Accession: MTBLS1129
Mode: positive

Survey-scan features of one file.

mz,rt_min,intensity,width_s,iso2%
472.715,2.99,6.4e3,2,-
474.911,2.99,6.2e3,2,-
474.212,2.99,6.2e3,2,-
543.346,2.99,6.2e3,2,-
712.361,2.99,5.8e3,2,-
474.456,2.99,5.4e3,2,-
495.785,2.99,5.2e3,2,-
405.525,2.99,5.0e3,2,-
454.977,2.99,4.9e3,2,-
663.340,2.99,4.1e3,3,-
705.539,2.99,4.0e3,1,-
478.959,2.99,3.8e3,2,-
473.731,2.99,3.6e3,3,-
619.294,3.00,1.1e4,3,-
575.633,3.00,6.4e3,2,-
590.820,3.00,3.3e3,2,-
572.275,3.00,3.0e3,3,-
785.374,3.01,1.3e4,2,-
610.358,3.01,1.1e4,2,-
536.565,3.01,8.3e3,3,-
458.017,3.01,6.9e3,2,-
402.932,3.01,5.1e3,2,-
524.934,3.01,5.0e3,4,-
804.347,3.01,4.2e3,2,-
505.267,3.01,4.1e3,2,-
540.627,3.01,1.2e4,2,-
518.591,3.01,1.2e4,2,-
393.191,3.01,1.1e4,2,-
393.443,3.01,1.1e4,2,-
597.298,3.01,8.1e3,2,-
809.430,3.01,7.7e3,2,-
402.678,3.01,7.3e3,2,-
457.769,3.01,7.3e3,3,-
777.380,3.01,6.7e3,2,-
388.691,3.01,4.4e3,2,-
648.383,3.01,4.3e3,2,-
796.358,3.01,4.1e3,2,-
537.234,3.01,3.6e3,2,-
318.877,3.02,1.5e4,2,-
188.918,3.02,1.4e4,2,-
216.950,3.02,4.3e3,2,-
179.063,3.02,4.1e3,3,-
255.945,3.02,1.3e4,7,-
496.614,3.02,3.7e3,2,-
352.835,3.02,3.4e3,2,-
282.907,3.02,3.3e3,4,-
616.801,3.03,1.1e4,3,-
272.933,3.03,8.7e3,7,-
617.312,3.03,8.4e3,3,-
472.772,3.03,6.7e3,2,-
399.219,3.03,5.0e3,2,-
649.912,3.03,4.9e3,2,-
333.827,3.03,4.1e3,3,-
605.813,3.03,1.6e4,2,-
596.320,3.03,1.0e4,3,-
624.787,3.03,8.6e3,2,-
422.187,3.03,7.1e3,2,-
396.883,3.03,6.7e3,2,-
404.206,3.03,5.8e3,2,-
783.854,3.03,5.0e3,3,-
670.285,3.03,4.4e3,2,-
307.403,3.03,4.0e3,1,-
667.778,3.03,3.3e3,2,-
518.303,3.03,3.3e3,2,-
255.942,3.04,1.3e4,6,-
608.385,3.04,1.0e4,2,-
830.419,3.04,5.4e3,2,-
425.202,3.04,5.3e3,2,-
566.929,3.04,4.6e3,2,-
425.456,3.04,4.5e3,2,-
236.070,3.04,3.5e3,17,-
274.137,3.04,1.2e4,3,-
665.349,3.04,8.8e3,2,-
352.153,3.05,5.0e3,2,-
810.030,3.05,3.6e3,3,-
462.986,3.05,3.4e3,2,-
520.264,3.05,6.3e3,2,-
316.051,3.05,3.2e3,10,-
457.010,3.06,8.2e3,2,-
185.023,3.06,4.6e3,2,-
719.378,3.06,1.6e4,3,-
540.542,3.06,1.6e4,2,-
549.529,3.06,8.4e3,2,-
457.265,3.06,7.0e3,3,-
549.278,3.06,6.9e3,3,-
439.825,3.06,5.5e3,2,-
439.624,3.06,4.3e3,2,-
633.824,3.06,4.1e3,2,-
761.646,3.06,4.1e3,1,-
732.030,3.06,4.0e3,2,-
282.903,3.06,3.4e3,9,-
692.409,3.06,3.3e3,1,-
701.856,3.07,3.8e3,2,-
440.022,3.07,3.2e3,3,-
496.588,3.08,5.7e3,2,-
481.228,3.08,5.7e3,2,-
536.249,3.08,1.2e4,2,-
722.114,3.08,1.2e4,2,-
627.984,3.08,6.3e3,2,-
404.537,3.08,3.2e3,2,-
115.960,3.08,3.1e3,66,-
436.252,3.09,1.9e4,2,-
722.125,3.09,1.2e4,3,-
614.287,3.09,1.0e4,2,-
721.873,3.09,8.7e3,2,-
766.086,3.09,4.7e3,2,-
613.680,3.09,4.1e3,2,-
326.064,3.09,3.8e3,2,-
455.227,3.09,3.7e3,1,-
303.822,3.09,3.4e3,2,-
605.687,3.09,1.8e4,2,-
605.887,3.09,1.7e4,2,-
756.601,3.09,1.4e4,2,-
606.292,3.09,1.2e4,2,-
606.081,3.09,1.2e4,2,-
410.194,3.09,1.1e4,2,-
605.488,3.09,1.1e4,2,-
652.409,3.09,6.3e3,2,-
766.339,3.09,6.3e3,2,-
613.476,3.09,6.1e3,2,-
613.275,3.09,5.4e3,2,-
556.990,3.09,5.3e3,3,-
558.328,3.09,4.6e3,2,-
466.760,3.10,6.8e3,2,-
185.115,3.10,4.4e3,4,-
651.832,3.10,4.0e3,2,-
794.756,3.10,3.1e3,2,-
255.945,3.10,1.3e4,2,-
643.501,3.10,6.7e3,3,-
423.573,3.10,6.6e3,2,-
442.755,3.10,6.0e3,2,-
812.852,3.10,4.0e3,2,-
642.896,3.11,1.6e4,2,-
643.098,3.11,1.6e4,2,-
803.870,3.11,1.2e4,2,-
643.302,3.11,1.2e4,2,-
401.274,3.11,1.0e4,2,-
642.697,3.11,9.5e3,2,-
803.114,3.11,9.1e3,2,-
657.384,3.11,6.5e3,2,-
443.005,3.11,5.8e3,3,-
650.485,3.11,4.9e3,2,-
539.296,3.11,4.9e3,3,-
629.312,3.11,4.2e3,2,-
732.384,3.11,3.9e3,3,-
813.104,3.11,3.8e3,2,-
804.367,3.11,3.6e3,3,-
243.206,3.11,1.6e4,2,-
726.339,3.11,1.0e4,2,-
669.069,3.11,7.2e3,2,-
348.174,3.11,6.8e3,2,-
668.821,3.11,5.3e3,2,-
548.051,3.11,5.1e3,2,-
547.802,3.11,4.2e3,2,-
650.686,3.11,4.0e3,2,-
659.334,3.11,3.9e3,2,-
891.754,3.11,3.6e3,2,-
535.458,3.11,3.3e3,2,-
785.406,3.11,3.1e3,2,-
878.768,3.12,9.5e3,2,-
675.351,3.12,5.9e3,2,-
497.212,3.12,5.1e3,3,-
552.302,3.12,3.1e3,3,-
471.152,3.12,1.9e4,1,-
500.725,3.12,1.3e4,2,-
962.488,3.12,1.1e4,2,-
461.752,3.12,1.0e4,2,-
793.442,3.12,9.4e3,2,-
321.499,3.12,9.0e3,2,-
984.474,3.12,7.4e3,2,-
503.731,3.12,7.3e3,2,-
245.372,3.12,5.8e3,2,-
261.157,3.12,4.9e3,2,-
978.459,3.12,4.3e3,2,-
300.121,3.12,4.0e3,2,-
446.262,3.12,3.8e3,2,-
540.207,3.12,3.6e3,1,-
314.797,3.12,3.4e3,1,-
120.080,3.12,3.3e3,3,-
675.108,3.12,3.2e3,2,-
449.679,3.12,3.1e3,2,-
710.339,3.12,3.1e3,2,-
497.721,3.13,4.4e3,2,-
492.741,3.13,4.4e3,2,-
463.704,3.13,3.3e3,2,-
521.280,3.13,4.2e3,2,-
925.234,3.13,3.3e3,1,-
126.994,3.14,4.7e3,3,-
701.693,3.14,3.6e3,2,-
717.341,3.14,1.9e4,3,-
273.166,3.14,1.4e4,3,-
561.303,3.14,1.1e4,2,-
567.319,3.14,7.9e3,2,-
491.215,3.14,7.1e3,2,-
713.422,3.14,7.0e3,2,-
696.435,3.14,4.4e3,2,-
726.671,3.15,3.6e3,2,-
255.010,3.15,3.6e3,17,-
357.216,3.15,3.1e3,2,-
923.854,3.15,1.7e4,2,-
229.139,3.15,1.6e4,6,-
713.681,3.15,1.4e4,2,-
217.107,3.15,8.4e3,3,-
659.660,3.15,7.9e3,2,-
610.916,3.15,6.8e3,2,-
539.019,3.15,6.7e3,2,-
627.545,3.15,4.7e3,2,-
173.080,3.15,4.3e3,3,-
442.199,3.15,4.1e3,2,-
553.255,3.15,4.0e3,2,-
561.985,3.15,3.6e3,2,-
627.296,3.15,3.6e3,2,-
623.564,3.15,3.3e3,2,-
705.028,3.15,3.1e3,2,-
552.747,3.16,1.5e4,2,-
600.000,3.16,1.4e4,2,-
915.871,3.16,1.3e4,2,-
552.497,3.16,1.3e4,2,-
543.762,3.16,1.3e4,2,-
736.322,3.16,1.3e4,2,-
731.004,3.16,9.4e3,2,-
628.889,3.16,9.1e3,2,-
471.920,3.16,8.6e3,2,-
539.265,3.16,8.5e3,2,-
450.251,3.16,8.4e3,2,-
450.505,3.16,8.3e3,2,-
472.174,3.16,8.1e3,2,-
539.514,3.16,7.3e3,2,-
460.252,3.16,6.2e3,2,-
548.754,3.16,5.5e3,2,-
603.592,3.16,5.3e3,2,-
743.980,3.16,4.5e3,2,-
548.500,3.16,4.3e3,2,-
442.403,3.16,4.2e3,2,-
743.655,3.16,4.1e3,2,-
495.936,3.16,4.0e3,3,-
301.073,3.16,4.0e3,79,-
459.988,3.16,3.9e3,2,-
674.067,3.16,3.5e3,2,-
748.969,3.16,3.3e3,2,-
459.738,3.16,3.7e3,3,-
383.167,3.16,3.0e3,2,-
609.305,3.17,1.1e4,2,-
419.189,3.17,3.7e3,2,-
661.089,3.17,3.5e3,2,-
660.843,3.17,3.2e3,2,-
725.356,3.17,3.1e3,2,-
204.105,3.17,3.8e3,2,-
587.634,3.17,3.0e3,2,-
569.273,3.18,4.9e3,2,-
126.990,3.18,4.8e3,4,-
545.275,3.18,3.8e3,2,-
477.307,3.19,6.9e3,3,-
505.296,3.19,6.4e3,2,-
375.838,3.19,3.6e3,2,-
544.276,3.19,1.6e4,2,-
272.936,3.19,8.0e3,2,-
546.596,3.19,4.6e3,2,-
800.915,3.19,4.0e3,2,-
257.975,3.20,5.1e3,10,-
702.041,3.20,3.4e3,2,-
282.907,3.20,3.0e3,3,-
764.709,3.21,5.2e3,2,-
188.068,3.21,4.4e3,4,-
923.399,3.21,3.6e3,2,-
56.967,3.21,3.4e3,150,-
765.055,3.21,3.2e3,1,-
551.804,3.21,3.1e3,2,-
271.114,3.21,4.7e3,2,-
503.787,3.21,4.4e3,2,-
503.535,3.21,3.8e3,2,-
565.797,3.22,1.0e4,3,-
717.829,3.22,4.5e3,3,-
718.079,3.22,4.2e3,2,-
115.960,3.22,3.1e3,9,-
218.151,3.22,6.4e3,3,-
255.942,3.23,1.3e4,2,-
561.298,3.23,1.3e4,4,-
390.187,3.23,4.5e3,2,-
560.970,3.23,1.3e4,2,-
177.953,3.23,6.0e3,16,-
576.319,3.23,5.7e3,3,-
257.979,3.23,4.6e3,2,-
576.572,3.23,3.9e3,3,-
840.944,3.23,3.6e3,2,-
573.954,3.23,3.4e3,2,-
431.708,3.24,1.6e4,2,-
633.338,3.24,3.7e3,3,-
738.903,3.24,3.3e3,3,-
406.193,3.24,6.5e3,2,-
791.421,3.24,4.2e3,2,-
255.010,3.24,3.6e3,8,-
860.127,3.24,3.4e3,2,-
645.348,3.25,6.9e3,2,-
626.836,3.25,4.6e3,2,-
655.084,3.25,3.3e3,2,-
646.099,3.25,3.2e3,2,-
627.083,3.25,3.2e3,2,-
415.292,3.25,8.2e3,2,-
70.013,3.25,4.3e3,63,-
126.989,3.26,5.1e3,4,-
256.954,3.26,3.5e3,16,-
557.328,3.26,3.4e3,2,-
203.063,3.26,1.3e4,4,-
900.834,3.26,3.2e3,3,-
817.977,3.27,5.3e3,3,-
257.975,3.27,4.7e3,8,-
932.256,3.27,3.4e3,2,-
817.970,3.27,6.4e3,2,-
718.022,3.27,5.9e3,2,-
818.381,3.27,5.2e3,3,-
818.578,3.27,3.8e3,2,-
681.991,3.27,3.0e3,2,-
176.554,3.28,4.9e3,26,-
151.034,3.28,6.0e3,52,-
762.929,3.28,3.5e3,2,-
149.044,3.28,3.3e3,2,-
810.394,3.28,3.3e3,3,-
299.109,3.30,1.8e4,2,-
255.945,3.30,1.4e4,9,-
218.148,3.30,6.2e3,2,-
741.713,3.30,5.3e3,2,-
315.077,3.30,4.5e3,2,-
437.770,3.30,3.6e3,2,-
557.300,3.31,7.1e3,2,-
742.038,3.31,6.8e3,2,-
742.376,3.31,4.1e3,2,-
415.220,3.31,3.1e3,2,-
635.820,3.32,5.6e3,3,-
796.080,3.32,4.3e3,2,-
613.839,3.32,3.2e3,2,-
607.056,3.32,3.1e3,2,-
597.568,3.32,1.4e4,2,-
597.318,3.32,1.1e4,2,-
805.565,3.32,6.3e3,3,-
664.822,3.32,5.3e3,3,-
796.424,3.32,4.6e3,3,-
598.068,3.32,4.3e3,2,-
591.644,3.33,1.9e4,2,-
798.378,3.33,1.5e4,2,-
997.211,3.33,1.5e4,2,-
185.114,3.33,1.2e4,4,-
996.960,3.33,1.2e4,2,-
790.181,3.33,1.2e4,2,-
790.582,3.33,1.2e4,2,-
797.571,3.33,1.2e4,2,-
665.147,3.33,1.1e4,2,-
714.645,3.33,1.1e4,3,-
779.801,3.33,9.6e3,4,-
664.977,3.33,8.8e3,2,-
790.787,3.33,7.9e3,2,-
997.712,3.33,7.7e3,2,-
993.218,3.33,7.1e3,2,-
794.775,3.33,7.1e3,2,-
952.637,3.33,6.6e3,4,-
789.982,3.33,6.4e3,2,-
794.577,3.33,6.3e3,2,-
794.978,3.33,6.2e3,2,-
992.965,3.33,6.2e3,2,-
805.556,3.33,6.0e3,2,-
996.709,3.33,5.9e3,2,-
805.760,3.33,5.8e3,2,-
743.391,3.33,5.3e3,3,-
604.291,3.33,5.2e3,3,-
665.482,3.33,4.8e3,3,-
453.724,3.33,4.6e3,2,-
453.472,3.33,4.5e3,2,-
886.960,3.33,3.9e3,1,-
802.566,3.33,3.7e3,2,-
795.375,3.33,3.3e3,2,-
671.639,3.33,3.2e3,2,-
801.164,3.33,3.2e3,2,-
840.837,3.33,3.1e3,2,-
790.379,3.33,1.5e4,2,-
714.732,3.33,1.1e4,5,-
805.356,3.33,5.2e3,2,-
762.704,3.33,4.6e3,2,-
952.858,3.33,4.4e3,5,-
689.019,3.33,3.7e3,2,-
361.137,3.33,3.4e3,2,-
845.971,3.34,9.2e3,3,-
857.678,3.34,7.6e3,3,-
177.955,3.34,5.8e3,4,-
472.280,3.34,4.9e3,2,-
705.483,3.34,4.7e3,4,-
705.147,3.34,1.2e4,4,-
779.614,3.34,1.1e4,5,-
705.308,3.34,9.7e3,4,-
952.520,3.34,6.2e3,5,-
236.999,3.34,5.5e3,21,-
952.411,3.34,5.0e3,3,-
659.828,3.34,4.9e3,6,-
603.617,3.34,3.6e3,2,-
857.474,3.35,1.0e4,5,-
846.070,3.35,8.0e3,4,-
529.332,3.35,7.4e3,2,-
846.272,3.35,5.1e3,3,-
869.920,3.35,3.9e3,2,-
793.442,3.35,1.3e4,2,-
952.626,3.35,6.3e3,2,-
